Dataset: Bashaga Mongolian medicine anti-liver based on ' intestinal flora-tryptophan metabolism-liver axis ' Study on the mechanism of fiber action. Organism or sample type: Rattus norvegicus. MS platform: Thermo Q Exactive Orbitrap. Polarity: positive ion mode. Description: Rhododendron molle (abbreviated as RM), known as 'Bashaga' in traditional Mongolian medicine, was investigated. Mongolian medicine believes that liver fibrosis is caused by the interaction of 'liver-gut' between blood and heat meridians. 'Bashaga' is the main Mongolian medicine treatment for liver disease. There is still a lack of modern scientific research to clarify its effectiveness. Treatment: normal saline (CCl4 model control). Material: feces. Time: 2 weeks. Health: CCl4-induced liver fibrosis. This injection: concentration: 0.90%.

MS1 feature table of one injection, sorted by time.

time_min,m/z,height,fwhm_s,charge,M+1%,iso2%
8.79,281.2479,2.0e6,9,-,-,-
8.79,263.2371,1.9e6,13,-,-,-
8.79,495.3086,1.9e6,30,1,25,-
8.79,398.2407,1.8e6,9,-,-,-
8.79,157.1226,1.6e6,13,-,-,-
8.79,277.2165,1.5e6,13,-,-,-
8.79,600.4318,1.5e6,9,-,-,-
8.79,139.1119,1.5e6,11,-,-,-
8.79,403.2464,1.4e6,39,2,42,-
8.79,541.3352,1.4e6,9,1,26,-
8.79,374.2254,1.4e6,32,-,-,-
8.79,345.2377,1.4e6,13,-,-,-
8.79,427.3219,1.4e6,11,1,24,-
8.79,639.4869,1.3e6,9,-,-,-
8.79,143.1069,1.3e6,13,-,-,-
8.79,241.2164,1.1e6,6,-,-,-
8.79,313.2737,1.1e6,6,-,-,-
8.79,411.3263,1.1e6,13,1,30,-
8.79,274.2743,1.0e6,9,-,-,-
8.79,293.2112,1.0e6,9,-,-,-
8.79,295.2270,9.9e5,9,-,-,-
8.79,285.2426,9.8e5,11,-,-,-
8.79,437.2225,9.3e5,13,-,-,-
8.79,299.2584,9.0e5,9,-,-,-
8.79,205.1954,8.7e5,13,-,-,-
8.79,223.2059,8.6e5,9,-,-,-
8.79,501.3570,8.2e5,17,-,-,-
8.79,383.3315,8.2e5,9,-,-,-
8.79,644.4222,8.1e5,9,-,-,-
8.79,123.1172,8.0e5,11,-,-,-
8.79,307.2272,7.4e5,9,-,-,-
8.79,455.3139,7.1e5,11,1,33,-
8.79,429.3361,7.0e5,9,-,-,-
8.79,291.2321,7.0e5,17,-,-,-
8.79,716.4432,6.8e5,13,-,-,-
8.79,380.2094,6.6e5,9,-,-,-
8.79,395.2232,6.5e5,9,-,-,-
8.79,658.4010,6.4e5,9,-,-,-
8.79,595.4219,6.1e5,9,-,-,-
8.79,443.1838,6.0e5,13,-,-,-
8.79,457.3303,6.0e5,15,-,-,-
8.79,381.3154,5.9e5,17,-,-,-
8.79,371.2408,5.7e5,13,-,-,-
8.79,465.1655,5.5e5,11,-,-,-
8.79,717.3963,5.4e5,11,-,-,-
8.79,747.4435,5.3e5,11,1,46,-
8.79,401.3421,5.3e5,19,-,-,-
8.79,499.3408,5.1e5,13,-,-,-
8.79,243.2110,5.1e5,13,-,-,-
8.79,441.2995,5.1e5,15,-,-,-
8.79,325.2378,5.0e5,11,-,-,-
8.79,445.2772,4.8e5,13,-,-,-
8.79,425.3053,4.5e5,19,-,-,-
8.79,275.2008,4.3e5,9,-,-,-
8.79,151.1484,4.2e5,13,-,-,-
8.79,805.4849,4.2e5,26,-,-,-
8.79,670.3640,4.2e5,6,-,-,-
8.79,397.3106,4.0e5,30,-,-,-
8.79,471.3463,3.9e5,11,-,-,-
8.79,149.0963,3.7e5,26,-,-,-
8.79,447.3471,3.7e5,22,-,-,-
8.79,446.2641,3.4e5,13,-,-,-
8.79,558.3856,3.3e5,9,-,-,-
8.79,179.1434,3.3e5,15,-,-,-
8.79,330.3002,3.2e5,15,-,-,-
8.79,499.3765,3.2e5,39,-,-,-
8.79,399.2722,3.1e5,11,-,-,-
8.79,473.3626,3.1e5,15,-,-,-
8.79,453.2983,3.0e5,15,-,-,-
8.79,459.3103,2.9e5,15,-,-,-
8.79,347.2195,2.9e5,9,-,-,-
8.79,517.2913,2.7e5,28,-,-,-
8.79,470.2755,2.7e5,43,-,-,-
8.79,329.2689,2.6e5,15,-,-,-
8.79,257.2266,2.5e5,15,-,-,-
8.79,473.3265,2.4e5,26,-,-,-
8.79,198.0175,2.2e5,137,-,-,-
8.82,167.1433,2.1e6,9,-,-,-
8.82,191.1796,2.1e6,9,-,-,-
8.82,118.0656,2.0e6,13,-,-,-
8.82,429.3190,2.0e6,9,-,-,-
8.82,171.1382,1.9e6,9,-,-,-
8.82,135.1171,1.8e6,9,-,-,-
8.82,153.1276,1.7e6,9,-,-,-
8.82,189.1640,1.4e6,11,-,-,-
8.82,481.2931,1.4e6,9,1,28,-
8.82,203.1433,1.4e6,6,-,-,-
8.82,121.1016,1.1e6,11,-,-,-
8.82,129.0914,8.9e5,9,-,-,-
8.82,372.2899,8.8e5,6,-,-,-
8.82,109.1017,8.3e5,13,-,-,-
8.82,125.0965,7.7e5,9,-,-,-
8.82,231.1746,7.3e5,8,-,-,-
8.82,207.1747,6.7e5,13,-,-,-
8.82,487.3767,6.6e5,11,-,-,-
8.82,498.1456,6.5e5,11,-,-,-
8.82,193.1590,6.3e5,11,-,-,-
8.82,205.1589,5.7e5,13,-,-,-
8.82,147.1170,5.7e5,11,-,-,-
8.82,161.1327,5.3e5,13,-,-,-
8.82,173.1328,5.3e5,11,-,-,-
8.82,397.3474,5.1e5,17,-,-,-
8.82,145.1014,4.9e5,15,-,-,-
8.82,177.1276,4.9e5,8,-,-,-
8.82,379.3361,4.0e5,26,-,-,-
8.82,349.2352,4.0e5,13,-,-,-
8.82,107.0861,3.9e5,15,-,-,-
8.82,119.0860,3.4e5,15,-,-,-
8.82,586.4169,3.3e5,9,-,-,-
8.82,679.4757,3.0e5,15,-,-,-
8.82,191.1433,2.9e5,13,-,-,-
8.82,503.3347,2.8e5,11,-,-,-
8.82,513.3558,2.6e5,17,-,-,-
8.82,395.3677,1.8e5,13,-,-,-
8.82,229.2722,1.7e5,65,-,-,-
8.86,556.4059,1.9e6,8,-,-,-
8.86,697.5223,1.9e6,6,1,45,-
8.86,349.2739,1.8e6,13,1,25,-
8.86,331.2632,1.6e6,8,-,-,-
8.86,219.1745,1.5e6,11,-,-,-
8.86,203.1797,1.4e6,13,-,-,-
8.86,313.2526,1.4e6,6,-,-,-
8.86,175.1484,1.1e6,11,-,-,-
8.86,217.1953,1.0e6,11,-,-,-
8.86,497.3608,1.0e6,13,-,-,-
8.86,468.3833,9.8e5,6,-,-,-
8.86,327.2683,9.6e5,8,-,-,-
8.86,259.2059,9.5e5,8,-,-,-
8.86,573.4088,8.8e5,8,-,-,-
8.86,233.1902,7.5e5,11,-,-,-
8.86,133.1014,7.2e5,11,-,-,-
8.86,200.2277,6.9e5,89,-,-,-
8.86,531.3666,6.5e5,11,-,-,-
8.86,215.1795,6.2e5,15,-,-,-
8.86,201.1639,6.0e5,13,-,-,-
8.86,647.4493,5.7e5,11,-,-,-
8.86,345.2791,5.4e5,13,-,-,-
8.86,187.1484,5.1e5,8,-,-,-
8.86,159.1171,4.6e5,11,-,-,-
8.86,645.4336,3.4e5,13,-,-,-
8.86,498.3240,3.3e5,13,-,-,-
8.86,453.3357,3.2e5,17,-,-,-
8.86,491.3738,2.7e5,37,-,-,-
8.86,285.2215,2.3e5,15,-,-,-
8.86,117.9600,2.2e5,191,-,-,-
8.86,495.3454,2.0e5,41,-,-,-
8.86,217.9794,1.6e5,15,-,-,-
8.86,191.1068,1.5e5,15,-,-,-
8.89,551.3955,1.2e6,9,-,-,-
8.89,385.3102,1.2e6,6,-,-,-
8.89,457.2928,8.7e5,9,-,-,-
8.89,465.2979,6.9e5,11,-,-,-
8.89,405.3518,5.8e5,15,-,-,-
8.89,375.2896,5.1e5,15,-,-,-
8.89,229.1952,4.5e5,11,-,-,-
8.89,417.2998,4.2e5,6,-,-,-
8.89,221.1902,3.6e5,11,-,-,-
8.89,130.1542,2.9e5,74,-,-,-
8.89,381.3514,2.7e5,9,-,-,-
8.89,176.9528,1.5e5,30,-,-,-
8.93,347.2946,1.6e6,9,1,18,-
8.93,405.3000,8.5e5,21,1,29,35
8.93,593.3315,5.3e5,6,-,-,-
8.93,532.3637,4.3e5,11,-,-,-
8.93,833.4793,3.8e5,24,-,-,-
8.93,437.3037,2.9e5,11,-,-,-
8.93,205.1227,2.3e5,32,-,-,-
8.93,316.1836,2.0e5,13,-,-,-
8.93,399.3625,1.6e5,15,-,-,-
8.93,223.1119,1.3e5,15,-,-,-
8.96,607.4547,1.0e6,9,-,-,-
8.96,509.8473,6.7e5,9,-,-,-
8.96,263.1578,5.8e5,9,-,-,-
8.96,498.8564,3.4e5,11,-,-,-
8.96,100.0120,2.0e5,49,-,-,-
9.00,476.8431,8.3e5,9,-,-,-
9.00,546.3535,7.1e5,7,-,-,-
9.00,585.4728,6.4e5,9,-,-,-
9.00,165.0913,5.2e5,15,-,-,-
9.00,473.3092,5.1e5,9,-,-,-
9.00,508.3404,4.2e5,9,-,-,-
9.00,412.2554,2.2e5,28,-,-,-
9.00,114.1281,1.8e5,13,-,-,-
9.00,718.3979,1.7e5,19,-,-,-
9.00,391.2839,1.6e5,11,-,-,-
9.00,489.2311,1.3e5,19,-,-,-
9.04,371.2949,1.3e6,9,-,-,-
9.04,389.2689,9.8e5,9,-,-,-
9.04,423.3258,9.6e5,21,-,-,-
9.04,487.8340,8.9e5,9,2,60,-
9.04,293.2478,8.8e5,11,-,-,-
9.04,112.5200,7.2e5,34,-,-,-
9.04,310.2744,4.8e5,9,-,-,-
9.04,891.5738,2.0e5,17,-,-,-
9.04,124.0396,1.7e5,15,-,-,-
9.04,295.2633,1.7e5,13,-,-,-
9.04,200.2568,1.3e5,9,-,-,-
9.04,100.0145,1.3e5,13,-,-,-
9.04,282.9107,1.3e5,13,-,-,-
9.04,182.0226,1.3e5,11,-,-,-
9.07,465.8212,1.2e6,9,-,-,-
9.07,454.8299,1.0e6,9,-,-,-
9.07,441.2620,8.3e5,15,-,-,-
9.07,429.2828,7.5e5,9,-,-,-
9.07,908.6519,4.6e5,9,-,-,-
9.07,847.5496,2.7e5,34,-,-,-
9.07,869.5609,2.2e5,13,2,115,-
9.07,157.9887,1.9e5,34,-,-,-
9.07,147.1211,1.7e5,9,-,-,-
9.07,116.1074,1.5e5,95,-,-,-
9.11,277.2165,2.3e6,11,-,-,-
9.11,443.8079,1.8e6,9,2,44,-
9.11,432.8169,1.8e6,9,2,38,-
9.11,864.6255,1.8e6,9,-,-,-
9.11,347.2197,1.7e6,9,-,-,-
9.11,439.3574,9.3e5,21,-,-,-
9.11,432.2673,9.1e5,62,2,60,-
9.11,697.5229,7.1e5,9,-,-,-
9.11,424.3049,4.4e5,9,-,-,-
9.11,782.0120,2.9e5,24,-,-,-
9.11,461.7892,2.9e5,9,-,-,-
9.11,828.0143,2.7e5,9,-,-,-
9.11,826.0387,2.7e5,24,-,-,-
9.11,112.9672,1.7e5,15,-,-,-
9.11,172.1698,1.6e5,52,-,-,-
9.14,245.2265,2.0e6,11,-,-,-
9.14,321.2404,1.5e6,9,-,-,-
9.14,411.3262,1.2e6,9,-,-,-
9.14,421.7948,1.1e6,11,2,61,-
9.14,398.2000,8.9e5,13,-,-,-
9.14,410.8037,8.3e5,9,-,-,-
9.14,484.4731,6.1e5,11,-,-,-
9.14,179.1434,4.2e5,9,-,-,-
9.14,803.5237,4.0e5,13,2,83,-
9.14,359.2018,3.9e5,28,2,43,-
9.14,783.9874,2.5e5,11,-,-,-
9.14,850.5298,2.0e5,9,-,-,-
9.14,324.2019,1.7e5,119,-,-,-
9.18,413.3782,1.9e6,75,-,-,-
9.18,385.2564,9.5e5,9,-,-,-
9.18,311.2581,3.6e5,30,-,-,-
9.18,363.2890,3.3e5,13,-,-,-
9.18,275.2008,3.0e5,15,-,-,-
9.18,759.4984,2.3e5,15,2,128,-
9.21,187.1484,2.3e6,9,-,-,-
9.21,119.0859,2.0e6,9,-,-,-
9.21,147.1170,2.0e6,11,-,-,-
9.21,159.1171,2.0e6,9,-,-,-
9.21,275.2371,2.0e6,6,-,-,-
9.21,205.1953,1.9e6,9,-,-,-
9.21,501.3399,1.9e6,9,-,-,-
9.21,300.2900,1.9e6,6,-,-,-
9.21,135.1171,1.8e6,9,-,-,-
9.21,118.0655,1.7e6,11,-,-,-
9.21,257.1900,1.7e6,6,-,-,-
9.21,121.1016,1.7e6,9,-,-,-
9.21,109.1017,1.6e6,11,-,-,-
9.21,329.2839,1.6e6,6,-,-,-
9.21,145.1014,1.6e6,13,-,-,-
9.21,227.1796,1.5e6,6,-,-,-
9.21,259.2058,1.5e6,6,-,-,-
9.21,261.2215,1.4e6,13,-,-,-
9.21,243.1745,1.4e6,6,-,-,-
9.21,307.2269,1.4e6,13,-,-,-
9.21,497.3605,1.4e6,15,1,30,-
9.21,271.2058,1.4e6,6,-,-,-
9.21,257.2265,1.3e6,6,-,-,-
9.21,235.2061,1.2e6,6,-,-,-
9.21,123.1172,1.2e6,9,-,-,-
9.21,231.1746,1.2e6,6,-,-,-
9.21,459.3830,1.1e6,6,-,-,-
9.21,313.2527,1.1e6,6,-,-,-
9.21,173.1327,1.0e6,9,-,-,-
9.21,131.0858,1.0e6,6,-,-,-
9.21,602.3359,1.0e6,9,-,-,-
9.21,629.4392,9.9e5,13,1,60,-
9.21,273.2214,9.5e5,6,-,-,-
9.21,111.0809,9.4e5,6,-,-,-
9.21,631.4541,9.0e5,9,-,-,-
9.21,271.2419,9.0e5,6,-,-,-
9.21,231.2109,8.7e5,6,-,-,-
9.21,243.2109,8.5e5,9,-,-,-
9.21,395.3676,7.8e5,13,-,-,-
9.21,467.3139,7.7e5,6,-,-,-
9.21,781.5300,7.5e5,9,-,-,-
9.21,241.1953,7.3e5,9,-,-,-
9.21,393.3521,7.2e5,9,-,-,-
9.21,200.2277,7.1e5,28,-,-,-
9.21,179.1796,6.9e5,9,-,-,-
9.21,283.2422,6.5e5,6,-,-,-
9.21,619.3250,6.4e5,6,-,-,-
9.21,417.3369,6.3e5,11,-,-,-
9.21,105.0704,6.2e5,9,-,-,-
9.21,139.1119,5.6e5,11,-,-,-
9.21,213.1639,5.5e5,9,-,-,-
9.21,645.4325,5.3e5,11,-,-,-
9.21,299.2378,4.8e5,9,-,-,-
9.21,381.3157,4.5e5,13,-,-,-
9.21,137.1326,3.9e5,13,-,-,-
9.21,659.4492,3.7e5,11,-,-,-
9.21,223.1695,3.2e5,15,-,-,-
9.21,558.3854,1.5e5,30,-,-,-
9.25,234.1986,1.1e6,15,-,-,-
9.25,661.4647,6.2e5,11,-,-,-
9.25,531.3654,6.0e5,6,-,-,-
9.25,369.3155,5.8e5,13,-,-,-
9.25,165.1277,5.3e5,11,-,-,-
9.25,590.3100,5.1e5,6,-,-,-
9.25,647.4496,4.8e5,11,-,-,-
9.25,715.5197,4.5e5,11,-,-,-
9.25,629.4748,4.4e5,11,-,-,-
9.25,318.1967,4.0e5,9,-,-,-
9.25,891.5203,3.6e5,17,-,-,-
9.25,228.0078,3.3e5,15,-,-,-
9.25,142.9913,2.8e5,24,-,-,-
9.25,737.9867,2.6e5,17,-,-,-
9.29,428.1524,2.0e6,9,-,-,-
9.29,430.1494,1.8e6,9,-,-,-
9.29,693.4747,1.1e6,7,-,-,-
9.29,499.3246,5.8e5,21,-,-,-
9.29,453.2616,3.8e5,21,-,-,-
9.29,492.3777,3.5e5,24,-,-,-
9.29,358.2953,2.8e5,37,-,-,-
9.29,185.0078,2.6e5,37,-,-,-
9.29,573.3171,2.3e5,19,-,-,-
9.29,324.2532,1.9e5,19,-,-,-
9.29,471.2733,1.9e5,11,-,-,-
9.29,101.5093,1.7e5,17,-,-,-
9.32,550.3871,2.0e6,11,1,36,-
9.32,469.3292,1.3e6,13,1,36,-
9.32,501.3565,8.6e5,11,-,-,-
9.32,671.4943,5.0e5,9,-,-,-
9.32,746.5255,4.4e5,11,-,-,-
9.32,389.2484,2.4e5,28,-,-,-
9.32,435.2515,2.0e5,13,-,-,-
9.32,543.3673,1.8e5,13,-,-,-
9.32,111.0246,1.5e5,11,-,-,-
9.36,314.3055,1.9e6,6,-,-,-
9.36,280.2636,1.7e6,11,-,-,-
9.36,406.3320,1.5e6,9,-,-,-
9.36,255.2321,1.2e6,9,-,-,-
9.36,649.4493,1.1e6,9,-,-,-
9.36,429.3367,9.2e5,9,-,-,-
9.36,702.4998,9.1e5,6,-,-,-
9.36,414.3816,6.8e5,73,-,-,-
9.36,627.4678,5.6e5,9,-,-,-
9.36,776.4403,2.5e5,22,-,-,-
9.39,237.2214,1.8e6,9,-,-,-
9.39,481.3656,1.3e6,24,-,-,-
9.39,605.4233,1.1e6,9,-,-,-
9.39,219.2109,8.9e5,9,-,-,-
9.39,307.2633,7.5e5,6,-,-,-
9.39,373.3103,6.6e5,13,-,-,-
9.39,391.2845,3.9e5,15,-,-,-
9.39,385.3456,3.4e5,15,-,-,-
9.39,329.1574,2.2e5,9,-,-,-
9.39,331.2066,2.2e5,9,-,-,-
9.39,111.0396,1.8e5,13,-,-,-
9.39,166.9909,1.6e5,19,-,-,-
9.39,124.0396,1.3e5,17,-,-,-
9.43,455.3522,1.6e6,9,-,-,-
9.43,658.4736,1.3e6,9,-,-,-
9.43,423.2896,1.3e6,9,-,-,-
9.43,561.3976,1.1e6,7,-,-,-
9.43,388.2226,9.8e5,26,2,39,-
9.43,539.4157,6.2e5,7,-,-,-
9.43,481.3290,5.3e5,15,-,-,-
9.43,336.3260,4.3e5,11,-,-,-
9.43,111.1173,2.9e5,9,-,-,-
9.43,413.3415,2.8e5,28,-,-,-
9.43,529.3401,2.5e5,13,-,-,-
9.43,345.7059,1.8e5,11,-,-,-
9.43,670.3639,1.5e5,26,-,-,-
9.47,391.3209,1.2e6,11,-,-,-
9.47,517.3716,7.6e5,17,-,-,-
9.47,353.2668,5.6e5,17,-,-,-
9.47,495.3896,4.6e5,13,-,-,-
9.47,457.3306,3.9e5,19,-,-,-
9.47,228.2326,3.2e5,19,-,-,-
9.47,354.3733,3.2e5,22,-,-,-
9.47,661.4070,1.9e5,13,-,-,-
9.50,614.4473,1.7e6,9,-,-,-
9.50,425.3420,1.4e6,11,1,27,-
9.50,307.2269,4.7e5,13,-,-,-
9.50,417.3363,4.4e5,22,-,-,-
9.50,638.0738,2.1e5,17,-,-,-
9.50,132.1660,2.0e5,17,-,-,-
9.54,591.3659,2.1e6,9,-,-,-
9.54,569.3840,1.6e6,9,1,42,-
9.54,441.2979,1.6e6,6,1,33,-
9.54,429.3189,1.4e6,9,-,-,-
9.54,473.3456,1.0e6,11,-,-,-
9.54,407.3361,6.1e5,15,-,-,-
9.54,401.3418,6.0e5,9,-,-,-
9.54,419.3520,5.1e5,26,-,-,-
9.54,674.4440,5.0e5,26,-,-,-
9.54,435.3469,3.6e5,15,-,-,-
9.54,901.5890,3.1e5,17,2,153,-
9.57,227.6167,2.3e6,6,-,-,-
9.57,319.2845,1.8e6,9,-,-,-
